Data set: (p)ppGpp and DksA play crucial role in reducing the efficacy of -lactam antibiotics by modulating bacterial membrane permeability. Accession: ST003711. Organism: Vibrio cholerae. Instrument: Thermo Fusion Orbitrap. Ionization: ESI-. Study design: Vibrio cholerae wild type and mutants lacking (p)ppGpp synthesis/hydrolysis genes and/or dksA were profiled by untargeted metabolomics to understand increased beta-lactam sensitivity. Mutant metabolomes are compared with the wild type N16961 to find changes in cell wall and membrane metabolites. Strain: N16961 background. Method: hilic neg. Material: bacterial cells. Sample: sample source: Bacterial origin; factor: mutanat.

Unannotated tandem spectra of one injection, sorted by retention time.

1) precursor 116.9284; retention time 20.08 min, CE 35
strong (>30%): 59.0134 73.0290 99.9252 116.9279
medium (5-30%): 55.9871

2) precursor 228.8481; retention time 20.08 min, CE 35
strong (>30%): 59.0134 59.9303 82.9038 90.0462 149.9859 149.9990

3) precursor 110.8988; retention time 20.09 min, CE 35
strong (>30%): 55.5573 84.1442

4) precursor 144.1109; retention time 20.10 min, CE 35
strong (>30%): 55.5751 56.1022 59.1280 61.9879 62.6868 69.3424 70.0256 74.6108 79.4729 87.3804 100.5990 104.6454 108.7555 120.6521 130.4250 132.8170 144.1099

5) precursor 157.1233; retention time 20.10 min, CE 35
strong (>30%): 59.0135

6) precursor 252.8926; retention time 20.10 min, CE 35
strong (>30%): 56.9570 57.9680 59.0134 157.0419 162.0290

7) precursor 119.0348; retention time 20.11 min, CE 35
strong (>30%): 59.0135

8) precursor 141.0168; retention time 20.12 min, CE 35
strong (>30%): 59.0135

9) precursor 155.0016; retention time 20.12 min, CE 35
strong (>30%): 59.0135

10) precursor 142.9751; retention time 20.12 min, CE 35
strong (>30%): 59.0135
medium (5-30%): 80.9163
weak (<5%): 99.0060

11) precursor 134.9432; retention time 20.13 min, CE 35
strong (>30%): 59.0134 99.9251
medium (5-30%): 57.9828

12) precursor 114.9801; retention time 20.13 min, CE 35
strong (>30%): 57.4733 59.0134 65.2869 86.0236 108.7513

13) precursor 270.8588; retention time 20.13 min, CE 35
strong (>30%): 59.0134 77.0604 81.0364 128.9661 129.8532 153.9356 247.1328 247.8844 253.0489

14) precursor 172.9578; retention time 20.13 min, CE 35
strong (>30%): 154.9468
medium (5-30%): 51.4545 51.7427 63.1057 70.6690 80.6816 86.3115 115.7347 116.3546 135.6647 143.8250 169.4121 169.4841

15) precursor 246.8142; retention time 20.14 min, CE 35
strong (>30%): 108.9012 175.0758 176.0840 236.0895

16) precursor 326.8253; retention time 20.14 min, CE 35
strong (>30%): 111.0418 134.0468 149.9871 150.0120 190.7892 214.0249 218.8528 249.7604 297.3579

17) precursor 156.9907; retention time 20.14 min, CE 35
strong (>30%): 59.0135

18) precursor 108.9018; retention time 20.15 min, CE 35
strong (>30%): 54.0006 64.9238 103.1059

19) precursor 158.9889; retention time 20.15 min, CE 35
strong (>30%): 59.0135
medium (5-30%): 60.9928
weak (<5%): 61.0176

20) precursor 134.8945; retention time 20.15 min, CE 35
strong (>30%): 99.9252 134.8941
medium (5-30%): 59.0135 104.0281

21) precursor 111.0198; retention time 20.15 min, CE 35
strong (>30%): 65.3456 77.8583 87.5154 87.6320 87.7059 111.0197

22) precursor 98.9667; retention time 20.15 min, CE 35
strong (>30%): 59.0135 60.9928
medium (5-30%): 58.2547 60.8476 63.5129 68.5259 69.2640 83.4071 84.8975

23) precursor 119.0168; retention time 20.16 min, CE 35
strong (>30%): 59.0135

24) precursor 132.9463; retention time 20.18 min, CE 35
strong (>30%): 59.0135
medium (5-30%): 62.0099 68.9750 72.0410 105.0764

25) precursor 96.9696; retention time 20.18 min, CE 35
strong (>30%): 60.9928
medium (5-30%): 62.0584 69.0514 77.0766

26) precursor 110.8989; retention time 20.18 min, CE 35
strong (>30%): 50.9009 62.6137 65.8355 66.3231 76.8821

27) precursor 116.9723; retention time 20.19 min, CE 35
strong (>30%): 59.0134 74.0214 82.8774 99.9253 113.8679

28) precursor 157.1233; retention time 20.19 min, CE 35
strong (>30%): 59.0135

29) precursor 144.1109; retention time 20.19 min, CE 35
strong (>30%): 61.9879 75.8949 90.0673 122.1321 144.1104

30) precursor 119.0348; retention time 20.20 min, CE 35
strong (>30%): 59.0135

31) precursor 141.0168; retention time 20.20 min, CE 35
strong (>30%): 59.0135

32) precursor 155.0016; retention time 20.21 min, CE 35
strong (>30%): 59.0135

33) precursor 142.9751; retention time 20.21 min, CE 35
strong (>30%): 59.0135
medium (5-30%): 80.9162

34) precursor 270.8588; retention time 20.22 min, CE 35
strong (>30%): 59.0133 113.0193 121.1079 153.1957

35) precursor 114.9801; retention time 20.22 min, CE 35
strong (>30%): 55.6517 61.3746 72.9187 76.1356 76.7527 90.4690 109.5487

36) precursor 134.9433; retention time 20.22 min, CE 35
strong (>30%): 59.0134 99.9254
medium (5-30%): 60.9927 100.0635

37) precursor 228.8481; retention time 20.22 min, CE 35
strong (>30%): 54.0829 59.0133 173.5443
medium (5-30%): 63.7988 72.7956 75.6456 76.1752 79.4006 98.2956 122.4260 137.7645 163.7214 208.6785

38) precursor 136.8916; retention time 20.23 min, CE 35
strong (>30%): 55.5301 57.9658 66.1680 66.1900 76.7506 99.9254 102.1774 103.3000 105.5677 136.8911

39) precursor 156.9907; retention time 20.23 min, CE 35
strong (>30%): 59.0135

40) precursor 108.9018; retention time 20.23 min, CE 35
strong (>30%): 57.4438 63.6594 64.5601 75.9459 82.0462 86.5718 86.8982 87.8317 90.3916 100.6607

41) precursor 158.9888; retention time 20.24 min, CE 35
strong (>30%): 59.0135
medium (5-30%): 60.9928

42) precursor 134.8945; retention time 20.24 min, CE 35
strong (>30%): 99.9251 134.8942
medium (5-30%): 59.0134 93.0917 95.0779 107.0496

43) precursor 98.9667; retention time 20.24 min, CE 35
strong (>30%): 59.0133 60.9926
medium (5-30%): 50.9459 51.0598 86.0108

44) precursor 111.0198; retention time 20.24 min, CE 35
strong (>30%): 72.0881 76.1001 92.0367 111.0195

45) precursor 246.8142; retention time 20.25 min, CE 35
strong (>30%): 108.9014 110.8987 175.0758
medium (5-30%): 57.9382 58.9817 85.1026 162.0779 193.2048

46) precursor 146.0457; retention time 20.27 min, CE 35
strong (>30%): 58.2695 65.9860 68.5182 69.3546 86.6153 108.4928 112.9335 123.6242 126.7632 140.9359

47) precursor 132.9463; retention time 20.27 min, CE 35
strong (>30%): 59.0135
medium (5-30%): 60.4072 63.1250 83.2740 85.5558 101.7596 101.8369 107.2382 120.3539

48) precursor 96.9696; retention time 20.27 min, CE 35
strong (>30%): 60.9928
medium (5-30%): 50.0584 57.9126 78.9584

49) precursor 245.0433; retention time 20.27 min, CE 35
strong (>30%): 59.0135 166.9832
medium (5-30%): 51.2818 60.7092 70.2239 79.2815 80.4532 105.5521 106.3004 148.9726 173.5437

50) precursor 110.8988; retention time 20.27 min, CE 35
strong (>30%): 67.5837 69.2656 78.8909 78.9846 92.9943 104.3141

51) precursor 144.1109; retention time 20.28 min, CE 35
strong (>30%): 58.8949 58.9304 61.9879 67.9711 73.9284 144.1107

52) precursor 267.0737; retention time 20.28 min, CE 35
strong (>30%): 163.3576 173.5545
medium (5-30%): 51.9405 54.9279 56.7370 73.7076 75.8576 101.5444 105.4229 118.5398 121.5631 133.5774 148.5964

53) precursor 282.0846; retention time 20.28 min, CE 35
strong (>30%): 90.9573 91.8607 91.8640 108.9015 153.8046 187.8987 243.8707

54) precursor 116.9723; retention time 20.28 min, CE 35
strong (>30%): 59.0134 64.0232 72.0900 99.9252
medium (5-30%): 56.0580

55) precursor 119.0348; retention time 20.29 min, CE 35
strong (>30%): 59.0135

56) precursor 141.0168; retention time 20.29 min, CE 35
strong (>30%): 59.0135

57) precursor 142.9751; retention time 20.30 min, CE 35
strong (>30%): 59.0135
medium (5-30%): 80.9163

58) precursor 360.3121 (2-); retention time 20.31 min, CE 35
strong (>30%): 59.0135
medium (5-30%): 76.2157 236.8611 651.5219
weak (<5%): 58.8312 64.8974 65.6774 68.6055 89.6229 109.0545 437.6839

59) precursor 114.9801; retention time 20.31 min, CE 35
strong (>30%): 51.0710 53.9634 54.4644 54.7172 95.4301

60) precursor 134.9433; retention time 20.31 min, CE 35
strong (>30%): 59.0135 62.0833 65.9541 99.9252 107.0497
medium (5-30%): 53.0216

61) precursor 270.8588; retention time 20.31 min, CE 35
strong (>30%): 57.9594 59.0134 72.0494 86.0517 99.8918 139.9151 160.8592 249.1288 249.9262

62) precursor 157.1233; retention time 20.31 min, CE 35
strong (>30%): 59.0135

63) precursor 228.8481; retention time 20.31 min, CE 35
strong (>30%): 59.0134 71.0396 84.9722 92.9096 95.0854 105.0423 149.9808 179.9153
